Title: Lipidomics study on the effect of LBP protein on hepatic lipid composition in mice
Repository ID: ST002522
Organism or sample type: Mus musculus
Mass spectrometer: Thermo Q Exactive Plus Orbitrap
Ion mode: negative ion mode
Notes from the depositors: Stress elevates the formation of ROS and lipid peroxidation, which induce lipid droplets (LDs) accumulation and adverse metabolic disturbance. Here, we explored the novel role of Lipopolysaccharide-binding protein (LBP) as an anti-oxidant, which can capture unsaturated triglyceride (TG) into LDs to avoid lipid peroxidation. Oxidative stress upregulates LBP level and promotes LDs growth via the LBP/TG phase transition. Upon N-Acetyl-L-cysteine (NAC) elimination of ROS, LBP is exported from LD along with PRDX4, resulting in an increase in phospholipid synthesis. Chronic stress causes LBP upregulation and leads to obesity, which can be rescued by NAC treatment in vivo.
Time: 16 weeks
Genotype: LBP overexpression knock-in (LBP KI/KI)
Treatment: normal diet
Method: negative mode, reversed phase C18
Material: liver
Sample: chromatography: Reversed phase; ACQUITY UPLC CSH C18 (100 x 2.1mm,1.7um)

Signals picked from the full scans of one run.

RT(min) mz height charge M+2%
10.42 225.9583 7.9e4 - -
10.42 270.2136 7.4e4 - -
10.42 228.9583 7.3e4 - -
10.42 981.4815 6.4e4 - -
10.42 227.1633 5.3e4 - -
10.42 249.1478 4.8e4 - -
10.42 229.1792 4.4e4 - -
10.45 1044.5035 2.5e5 1 -
10.45 724.5243 1.9e5 1 -
10.45 1012.5551 1.4e5 - -
10.45 1112.4915 1.4e5 - -
10.45 211.0957 8.8e4 - -
10.45 1180.4785 7.8e4 - -
10.45 1085.5050 6.2e4 - -
10.45 297.1687 6.0e4 - -
10.45 1048.4646 4.9e4 - -
10.47 774.5400 1.6e5 - -
10.47 754.5348 1.5e5 - -
10.47 1050.5253 1.4e5 - -
10.47 229.8724 1.2e5 - -
10.47 297.2048 6.9e4 - -
10.49 920.4815 2.6e5 - -
10.49 846.4768 2.0e5 - -
10.49 215.0201 1.7e5 - -
10.49 1503.1098 1.4e5 - -
10.49 335.8886 7.7e4 - -
10.49 205.0236 5.5e4 - -
10.52 1552.1214 2.2e5 - -
10.52 253.1426 5.3e4 - -
10.54 1484.0615 2.9e5 - -
10.54 736.5269 2.2e5 - -
10.54 208.6306 1.2e5 - -
10.54 201.0750 1.2e5 - -
10.54 255.1583 8.3e4 - -
10.54 229.9354 6.0e4 - -
10.56 1624.0435 3.2e5 1 35
10.56 880.5166 3.0e5 1 -
10.56 894.4435 2.1e5 - -
10.56 829.5320 1.3e5 - -
10.56 232.9297 1.3e5 - -
